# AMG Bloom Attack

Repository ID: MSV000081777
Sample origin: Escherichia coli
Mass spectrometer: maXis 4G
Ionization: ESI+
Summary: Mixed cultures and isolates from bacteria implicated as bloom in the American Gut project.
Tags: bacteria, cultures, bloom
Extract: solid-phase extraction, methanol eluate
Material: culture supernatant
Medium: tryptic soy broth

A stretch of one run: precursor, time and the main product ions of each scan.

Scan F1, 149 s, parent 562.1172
104.019	12
130.046	12
141.022	3
157.048	3
175.054	7
183.094	2
185.034	11
203.039	8
229.084	100
230.087	12
245.037	2
286.087	3
316.035	9
334.041	2
360.085	15
361.088	2
562.116	4

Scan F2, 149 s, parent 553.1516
86.067	5
87.025	2
120.041	3
125.028	2
167.026	7
169.079	3
183.089	6
184.047	5
195.011	3
211.075	9
212.032	13
213.018	2
229.079	32
230.038	39
230.081	3
231.041	4
239.060	3
244.048	11
245.032	9
267.045	3
309.044	7
325.080	19
326.065	6
343.084	11
440.106	17
441.110	3
536.130	3
553.152	100

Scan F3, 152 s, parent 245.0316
91.018	1
98.021	4
103.012	2
105.026	1
120.032	36
121.036	3
125.022	3
126.030	2
130.996	1
137.016	1
148.017	3
153.005	5
154.012	49
155.015	4
172.044	6
173.049	1
200.028	1
217.049	11
218.052	2
245.032	100

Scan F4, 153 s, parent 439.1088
86.060	43
87.063	3
98.019	6
116.021	23
117.023	2
126.001	5
183.073	67
184.075	7
211.056	100
212.059	9
213.069	2
215.050	2
229.059	48
230.061	4
296.111	5
324.093	63
325.097	10
326.072	39
327.073	6
439.109	93

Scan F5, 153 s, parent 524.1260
86.059	12
116.021	26
120.029	3
136.018	3
169.063	67
170.066	5
183.072	3
185.087	19
186.089	2
197.046	100
198.048	10
211.056	4
213.071	19
214.075	3
215.048	7
221.012	2
263.029	4
310.083	38
311.085	7
312.062	96
313.065	17
326.071	3
381.128	11
382.132	2
409.111	31
410.112	7
425.099	7
524.124	7

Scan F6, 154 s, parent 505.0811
86.058	5
136.015	16
229.054	100
230.057	12
249.050	10
277.033	4

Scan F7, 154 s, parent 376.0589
86.058	8
103.009	2
110.022	6
116.018	2
120.028	38
121.027	2
132.043	2
183.069	3
185.083	3
213.066	3
217.038	20
218.042	2
223.058	2
229.054	100
230.057	11
244.024	4
245.021	21
246.026	3
376.059	30

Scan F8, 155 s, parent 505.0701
86.056	7
136.013	15
229.049	100
230.052	12
249.045	10
277.028	4

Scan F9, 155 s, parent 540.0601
84.005	3
86.056	17
101.023	3
125.996	5
141.037	7
155.046	11
167.041	3
169.056	3
183.029	8
183.064	10
195.023	4
200.047	70
201.049	7
211.048	9
215.040	100
216.043	11
228.029	18
230.008	3
294.046	4
308.056	9
312.050	3
316.040	10
325.036	4
391.053	4
409.057	6
418.047	4
537.056	5
538.059	3

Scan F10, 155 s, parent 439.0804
86.054	48
87.056	2
98.011	6
110.018	5
116.014	28
120.022	3
125.993	4
127.025	5
155.006	6
169.050	4
183.061	52
184.064	4
185.074	4
197.035	5
209.028	3
211.042	100
212.045	11
213.057	14
229.045	37
230.048	5
296.092	3
324.071	48
325.077	9
326.051	41
327.050	5
328.061	3
342.072	7
439.080	83

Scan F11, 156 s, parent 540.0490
84.002	3
86.054	21
120.021	3
125.992	3
141.033	8
155.043	10
167.000	3
167.037	6
183.024	7
183.061	13
195.019	4
200.043	67
201.045	7
211.041	9
215.035	100
216.038	11
228.024	19
229.041	3
230.002	4
245.009	4
294.040	6
308.050	8
312.038	4
316.034	6
391.047	5
409.046	4
418.041	5
537.046	6

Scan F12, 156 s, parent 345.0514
83.018	3
86.053	26
92.998	2
95.012	2
110.016	100
111.018	6
116.013	36
137.998	6
165.979	7
178.046	30
179.048	3
183.059	9
206.027	5
211.041	4
217.043	6
223.045	51
224.047	7
229.042	79
230.045	10
233.026	2
234.010	5
251.027	92
252.029	12
319.056	4
330.031	3

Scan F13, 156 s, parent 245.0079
98.011	10
120.021	42
121.024	3
125.011	1
130.985	2
152.991	4
153.997	30
155.001	2
172.026	5
200.018	1
217.027	8
218.027	1
245.008	100

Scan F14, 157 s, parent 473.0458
120.022	7
217.028	16
218.029	2
229.043	100
230.045	11
245.009	12
376.040	7
473.046	9

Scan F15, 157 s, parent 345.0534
83.019	3
86.054	27
110.017	100
111.018	5
116.013	35
137.998	7
165.978	7
178.047	30
179.049	3
183.060	7
206.027	5
211.042	3
217.045	6
223.046	48
224.048	8
229.043	70
230.046	10
233.025	2
234.009	6
251.028	84
252.031	9
261.010	3
319.059	3
324.071	3
330.031	3

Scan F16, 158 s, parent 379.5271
84.003	31
102.006	57
118.029	100
120.023	32
141.036	11
143.049	52
144.052	8
169.016	13
169.053	11
171.031	56
183.025	14
194.031	11
197.035	7
199.013	21
217.030	82
218.032	8
226.995	55
229.010	31
245.011	80
246.014	10
268.039	46
269.039	9
316.015	8
326.015	17
342.020	11
344.018	76
345.020	13
373.991	7

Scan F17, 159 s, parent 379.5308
84.004	20
86.056	28
102.007	51
116.016	12
118.030	100
120.024	48
141.037	14
143.051	66
169.018	12
169.053	11
171.032	51
183.025	12
185.077	15
199.015	20
217.032	73
218.034	11
226.996	71
228.000	10
229.011	32
244.016	15
245.014	72
246.016	20
268.042	59
269.044	10
316.016	11
326.019	24
342.025	9
344.022	96

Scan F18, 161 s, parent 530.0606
86.057	2
120.026	4
127.029	25
155.012	24
229.052	100
230.053	11
274.036	3
302.016	11
376.054	7
399.024	5
530.060	17

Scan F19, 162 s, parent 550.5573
86.059	2
116.020	2
120.028	5
127.032	6
133.003	5
136.017	27
155.015	17
183.070	9
212.996	10
217.041	13
218.043	2
230.015	100
231.017	12
235.043	16
236.046	2
240.068	3
245.022	9
252.028	3
263.026	8
337.080	11
338.081	2
360.037	4
365.062	17
366.064	3
399.033	4

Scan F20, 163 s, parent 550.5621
86.060	3
116.022	4
120.029	5
127.033	5
133.005	5
136.018	24
137.019	3
155.016	17
183.072	8
211.056	2
212.998	9
215.050	2
217.043	13
218.046	2
230.017	100
231.018	13
235.046	17
236.048	2
240.069	3
245.026	9
252.028	4
263.029	8
337.082	12
360.043	4
365.066	18
366.068	4
399.036	4

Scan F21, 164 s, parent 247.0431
83.037	4
84.045	5
85.003	4
92.019	5
93.030	4
100.034	5
103.011	9
112.989	9
117.020	8
118.017	7
120.031	66
121.032	15
122.011	3
131.019	3
131.986	4
133.011	4
143.016	6
154.012	9
156.026	15
174.057	23
175.060	10
202.041	5
203.042	5
218.043	3
219.059	34
220.087	4
245.015	6
247.042	100

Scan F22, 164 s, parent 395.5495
86.061	24
110.024	25
116.023	48
118.017	30
120.032	47
130.011	32
132.022	19
136.020	64
144.021	26
145.017	100
155.012	23
156.016	27
157.010	71
168.011	39
169.008	20
178.014	19
183.015	31
183.075	20
185.034	21
202.999	64
217.007	85
218.012	19
227.999	18
229.004	91
229.061	58
245.032	34
261.016	19
394.021	57

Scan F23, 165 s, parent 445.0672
86.061	8
91.017	4
116.023	6
119.003	5
120.033	11
127.036	13
136.021	100
137.023	9
155.020	17
183.076	4
217.047	30
218.052	4
229.064	55
230.066	8
235.051	54
236.055	9
245.030	19
246.034	4
252.037	3
263.034	16
286.063	14
337.089	3
360.049	5
365.072	3
383.076	56
384.080	12
399.044	31
400.047	6

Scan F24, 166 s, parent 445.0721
86.061	6
91.018	3
119.002	5
120.033	12
127.037	13
136.022	100
137.025	12
155.021	19
156.022	2
183.079	3
217.049	29
218.052	5
229.066	61
230.067	6
235.053	58
236.055	8
245.033	21
252.036	2
263.037	18
264.041	3
286.065	13
342.049	2
360.055	4
371.064	2
383.081	51
384.082	11
399.047	31
400.052	6

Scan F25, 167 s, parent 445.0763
86.063	10
91.019	2
116.025	4
119.003	5
120.035	11
127.038	13
136.023	100
137.026	7
155.022	19
156.026	3
217.051	32
218.055	4
229.068	62
230.071	8
235.054	60
236.058	11
245.036	25
261.025	2
263.039	19
286.068	13
302.037	3
331.041	3
337.098	2
360.055	4
383.084	61
384.087	11
399.052	30
400.055	6

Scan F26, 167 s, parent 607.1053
86.063	10
116.026	5
120.035	10
127.037	4
133.011	3
136.024	21
137.026	3
155.023	17
183.079	9
185.095	12
211.064	4
213.008	8
213.081	13
217.051	12
229.069	3
230.027	100
231.029	12
233.041	3
245.036	6
252.040	5
259.058	5
261.031	3
337.097	8
365.081	10
376.079	6
399.051	4
473.101	3
594.102	6

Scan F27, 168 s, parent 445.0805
86.065	10
91.020	3
116.026	6
120.036	11
127.039	12
136.025	100
137.027	8
155.023	20
183.082	3
217.053	26
229.069	60
230.073	10
235.057	78
236.059	11
245.037	27
246.042	5
253.042	3
263.043	20
270.047	3
286.071	14
302.038	3
314.063	4
360.059	6
383.088	67
384.090	11
399.055	29
400.058	11
417.060	3

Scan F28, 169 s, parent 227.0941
84.043	2
86.064	71
87.067	3
93.037	2
98.061	5
114.050	17
140.014	1
144.037	2
154.104	18
155.105	6
167.039	3
177.040	2
181.100	2
182.090	11
183.025	3
183.094	3
199.111	27
227.094	100

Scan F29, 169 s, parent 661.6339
84.013	4
86.064	16
101.034	4
120.037	11
169.072	7
171.051	8
181.031	4
195.042	3
197.057	7
199.036	10
205.026	3
217.057	7
229.073	6
244.042	5
245.026	100
246.028	12
250.028	3
296.093	4
298.068	16
342.058	7
397.101	11
415.070	6
427.115	4
455.103	5
496.135	15
497.138	4
583.114	14
584.118	5

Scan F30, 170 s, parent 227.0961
81.044	1
86.065	53
87.070	3
91.982	2
97.030	1
98.061	2
106.029	1
114.049	10
114.087	2
125.028	1
125.089	1
126.049	1
141.050	2
154.104	7
155.105	1
170.046	2
181.032	1
182.000	1
182.090	20
183.093	2
184.006	1
185.004	1
199.112	18
200.116	2
201.005	2
227.096	100

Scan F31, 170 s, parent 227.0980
86.066	38
87.025	1
96.044	1
98.061	3
114.050	12
115.015	2
124.021	1
125.017	1
125.030	2
125.059	1
132.996	2
134.916	1
141.052	1
154.105	7
155.111	2
157.027	1
170.053	1
171.067	1
181.040	2
181.110	1
182.045	2
182.092	18
182.982	1
183.099	2
199.113	17
200.116	4
212.038	1
227.098	100

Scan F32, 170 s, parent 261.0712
86.066	19
91.023	4
103.016	3
105.033	5
112.995	4
114.050	5
120.039	100
121.043	8
132.036	5
148.021	2
170.046	3
188.078	15
216.064	11
233.086	19
234.089	3
261.071	86

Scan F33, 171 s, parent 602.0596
86.067	7
116.031	57
120.039	21
136.028	5
155.030	5
167.023	32
168.026	5
183.088	8
211.075	5
215.012	7
217.060	83
218.062	13
229.078	12
230.034	12
245.043	47
246.045	8
257.006	6
263.049	25
330.057	5
340.016	72
341.021	14
360.070	100
361.073	21
459.050	50
460.057	10
487.037	34
488.035	9
602.057	12

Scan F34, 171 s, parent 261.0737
86.068	23
91.023	3
93.037	3
103.016	2
112.997	4
114.053	7
120.040	84
121.043	7
136.027	4
139.008	2
170.049	3
188.080	19
216.068	6
217.068	3
217.099	3
220.030	2
233.088	33
234.096	3
261.074	100

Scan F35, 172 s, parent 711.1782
86.068	11
101.038	6
120.042	13
169.079	8
171.059	13
181.039	7
183.055	5
195.051	7
197.065	12
199.044	33
217.064	9
227.030	21
229.045	11
230.039	6
245.049	10
247.049	5
296.101	7
298.081	22
342.071	10
344.072	100
345.074	18
397.118	19
428.078	7
455.119	8
496.155	24
497.155	6
583.139	18
584.138	5

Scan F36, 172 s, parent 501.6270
86.068	40
116.032	18
120.041	22
126.013	7
127.045	12
130.024	7
136.032	40
148.028	8
155.031	28
171.096	9
183.089	11
185.106	34
213.092	33
214.093	10
217.063	35
229.081	100
230.041	8
230.084	15
233.053	7
245.052	16
261.041	8
286.085	12
287.085	8
376.103	7
383.107	61
384.110	20
399.079	22
408.056	11

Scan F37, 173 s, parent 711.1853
86.068	14
101.039	7
120.043	13
169.080	10
171.060	15
195.050	6
197.067	8
199.046	32
217.067	8
227.032	24
229.046	9
245.052	12
247.053	6
280.080	5
296.104	9
298.083	21
326.068	6
342.075	9
344.075	100
345.077	18
397.120	19
427.136	5
428.082	10
455.122	7
496.158	27
497.163	7
583.145	19
584.148	7

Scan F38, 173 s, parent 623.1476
86.069	3
120.044	2
156.052	4
167.029	3
183.092	3
184.049	2
195.016	3
212.038	20
229.083	100
230.086	12
245.052	2
281.062	17
282.065	3
309.049	11
395.069	16
396.072	3
423.092	2
440.114	13
441.117	3
447.083	3
492.092	4
606.125	23
607.127	7
623.147	4

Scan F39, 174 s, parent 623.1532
86.069	4
120.044	6
136.035	3
155.036	4
156.055	5
167.032	5
183.091	4
212.039	26
213.098	7
217.069	4
229.086	100
230.045	5
230.089	15
245.051	5
281.065	23
309.052	10
342.082	3
344.078	4
395.073	15
396.078	5
440.119	17
441.119	4
447.089	3
492.097	4
606.133	22
607.136	7
608.134	3
623.156	3

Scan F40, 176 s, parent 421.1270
151.080	59
152.083	4
169.084	2
179.067	13
207.055	100
208.057	11
215.078	67
216.080	6

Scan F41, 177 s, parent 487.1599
105.041	10
116.037	6
117.024	6
120.048	7
127.051	4
129.034	4
130.030	6
132.044	45
144.042	4
146.054	5
188.092	65
189.095	6
215.080	100
216.085	16
229.072	18
230.080	4
245.098	28
246.102	6
257.060	3
272.087	7
273.085	44
274.090	8
370.112	3
374.107	52
375.106	6
441.163	6
469.154	3
487.160	67

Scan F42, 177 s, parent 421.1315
86.074	3
112.047	4
116.040	10
129.031	4
130.049	3
136.061	4
137.032	3
151.082	56
152.085	4
162.044	4
166.016	5
179.068	16
186.038	3
191.030	4
193.044	5
207.057	100
208.060	8
215.081	81
216.019	3
216.084	4
223.040	4
229.086	4
235.058	3
244.079	10
267.047	4
287.093	5
349.067	3
419.078	4

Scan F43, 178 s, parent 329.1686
81.048	2
85.078	2
88.052	1
97.047	1
112.058	1
114.071	1
115.056	3
116.039	9
130.065	5
141.026	1
155.102	2
157.066	1
158.051	14
159.056	2
175.074	10
184.031	1
212.095	1
214.025	1
240.020	1
269.150	2
270.138	6
311.166	1
312.145	11
313.146	2
314.147	1
327.116	1
327.147	1
329.169	100

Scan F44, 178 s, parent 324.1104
121.046	1
122.052	1
123.061	2
124.079	1
136.064	1
137.036	7
138.042	2
150.040	4
151.047	3
151.085	11
152.056	1
152.085	1
167.076	2
178.029	3
179.073	24
180.074	2
181.089	1
207.061	28
208.063	3
324.111	100

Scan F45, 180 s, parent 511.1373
130.035	46
131.038	5
227.066	71
228.069	10
229.102	22
255.054	100
256.057	15
283.043	47
284.044	7
380.074	8

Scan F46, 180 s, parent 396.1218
86.076	3
126.060	3
138.022	7
140.038	10
154.050	4
154.087	28
155.090	3
182.075	6
185.065	4
194.073	27
195.076	3
195.105	8
212.070	17
213.070	3
223.093	100
224.095	12
229.102	13
236.084	3
251.082	16
269.088	24
279.070	56
280.073	8
280.122	3
325.124	5
350.127	17
353.118	6
378.116	4
396.123	26

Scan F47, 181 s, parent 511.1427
130.035	26
131.038	2
227.068	50
228.071	8
229.104	20
230.108	3
255.056	100
256.059	16
283.045	50
284.048	9
380.076	9
381.080	2

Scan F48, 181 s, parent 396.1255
116.044	7
126.063	27
138.025	10
140.039	8
154.051	26
154.087	18
182.078	12
183.108	12
185.067	23
194.074	31
195.047	28
195.074	9
212.071	91
213.075	9
223.094	100
224.099	14
229.104	77
230.107	15
236.087	7
251.084	20
269.088	25
279.072	68
280.119	8
325.129	21
350.132	9
353.120	68
394.149	12
396.127	25

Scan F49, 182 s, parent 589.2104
86.077	3
116.046	2
133.995	2
151.018	16
152.001	5
163.016	7
184.037	12
219.067	15
229.106	15
230.110	2
236.090	32
237.073	4
245.062	6
264.079	29
265.081	4
319.079	7
326.139	100
327.141	16
347.066	7
361.109	2

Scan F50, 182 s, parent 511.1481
86.077	3
116.047	5
120.056	6
130.037	42
131.040	3
158.027	6
209.061	2
227.069	69
228.072	10
229.061	2
229.105	20
244.086	3
245.060	8
253.044	3
255.059	100
256.060	13
283.047	37
284.052	6
380.081	5
381.081	3

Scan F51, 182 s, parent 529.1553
86.080	5
112.064	3
116.045	8
120.054	9
130.036	43
131.041	5
134.069	6
144.048	3
148.053	3
156.048	4
158.028	5
167.049	4
207.057	3
209.066	5
227.070	73
228.074	14
229.064	4
229.105	78
230.107	8
245.079	4
255.059	100
256.065	16
267.074	7
283.049	49
284.048	10
380.083	15
416.137	3
502.193	6
